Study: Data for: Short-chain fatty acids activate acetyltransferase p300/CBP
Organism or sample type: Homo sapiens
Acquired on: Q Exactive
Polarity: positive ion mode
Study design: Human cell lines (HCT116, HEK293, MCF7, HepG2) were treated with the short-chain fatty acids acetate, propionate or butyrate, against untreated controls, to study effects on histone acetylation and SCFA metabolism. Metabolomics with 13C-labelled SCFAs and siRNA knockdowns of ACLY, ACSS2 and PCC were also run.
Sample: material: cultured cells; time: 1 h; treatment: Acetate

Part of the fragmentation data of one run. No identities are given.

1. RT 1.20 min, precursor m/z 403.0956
[52.8946;2.2  62.9828;59.0  68.0413;2.5  82.9457;2.8  96.9226;2.7  98.9197;3.0  112.8961;9.4  133.0238;2.5  164.2033;2.1  175.9978;2.5  192.8526;2.5  219.0250;2.7  229.0090;16.7  233.0403;100.0  234.0437;8.6  247.0560;5.7  249.9060;2.4  266.1621;2.7  275.0500;3.8  353.2079;2.3]

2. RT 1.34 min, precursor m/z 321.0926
[62.9828;100.0  133.0242;1.2  186.9984;1.4  219.0247;4.9  229.0090;15.6  233.0403;50.1  234.0439;4.8  247.0555;4.0]

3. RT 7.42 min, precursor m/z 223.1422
[62.9505;1.3  77.9371;1.5  81.8856;1.3  92.0431;1.6  111.0143;32.2  112.0175;13.4  113.0100;13.8  123.0811;1.5  221.0212;11.2  223.1423;100.0]

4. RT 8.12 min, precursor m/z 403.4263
[142.1594;11.7  202.2172;100.0  203.2206;10.2]

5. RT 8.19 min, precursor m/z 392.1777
[149.0237;1.4  278.1098;2.4  346.1724;28.9  347.1757;6.6  392.1778;100.0]

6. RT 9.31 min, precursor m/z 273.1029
[272.1188;13.5  273.0719;0.6  273.1028;100.0  273.1347;0.5]

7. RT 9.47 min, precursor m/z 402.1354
[73.0072;0.5  125.0673;0.5  128.1512;0.6  130.0660;0.9  130.1020;0.6  146.0605;2.8  166.2000;0.6  171.0583;0.5  183.9505;0.5  184.0700;0.6  202.2168;1.1  215.0937;0.5  218.2242;0.5  249.8316;0.7  374.1282;0.7  386.1303;0.5  400.1445;7.9  402.1348;100.0]

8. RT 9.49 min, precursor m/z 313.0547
[57.0709;1.1  209.1180;4.9  219.0571;2.7  237.1128;3.5  238.1157;0.6  253.0184;9.6  254.0219;1.5  255.0154;1.3  273.1027;11.4  297.1136;2.1  313.0548;100.0]

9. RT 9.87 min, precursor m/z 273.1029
[271.0874;1.1  273.1028;100.0]

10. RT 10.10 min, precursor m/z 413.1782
[50.0380;1.1  59.0614;96.9  99.0813;1.5  113.8751;1.2  119.0860;37.1  130.1595;1.6  130.9369;1.0  133.0652;2.2  257.1081;1.3  269.0949;5.6  270.1032;12.2  271.1103;11.3  287.1300;2.7  308.0894;1.1  355.1253;100.0  356.1284;23.6  384.1507;1.9  397.1462;1.4]

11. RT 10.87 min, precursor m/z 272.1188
[270.1030;1.8  272.1187;100.0]

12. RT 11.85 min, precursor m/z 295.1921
[157.0499;12.5  158.0528;1.6  203.0926;0.6  221.1183;0.6  295.1922;100.0]

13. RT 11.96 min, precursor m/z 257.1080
[256.3004;17.2  257.1078;100.0  257.3034;3.9]

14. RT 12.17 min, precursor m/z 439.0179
[59.0614;6.5  89.0604;2.0  154.1062;1.6  217.0846;1.5  232.0572;1.7  238.9008;1.8  264.0592;3.5  265.0674;18.8  266.0712;2.1  284.8100;1.7  295.0247;1.5  296.0316;26.1  297.0398;90.5  297.0565;11.6  298.0420;8.7  318.9847;1.9  328.0038;100.0  329.0114;97.6  329.9988;8.5  330.0165;12.4  331.0069;6.5  439.0179;29.7]
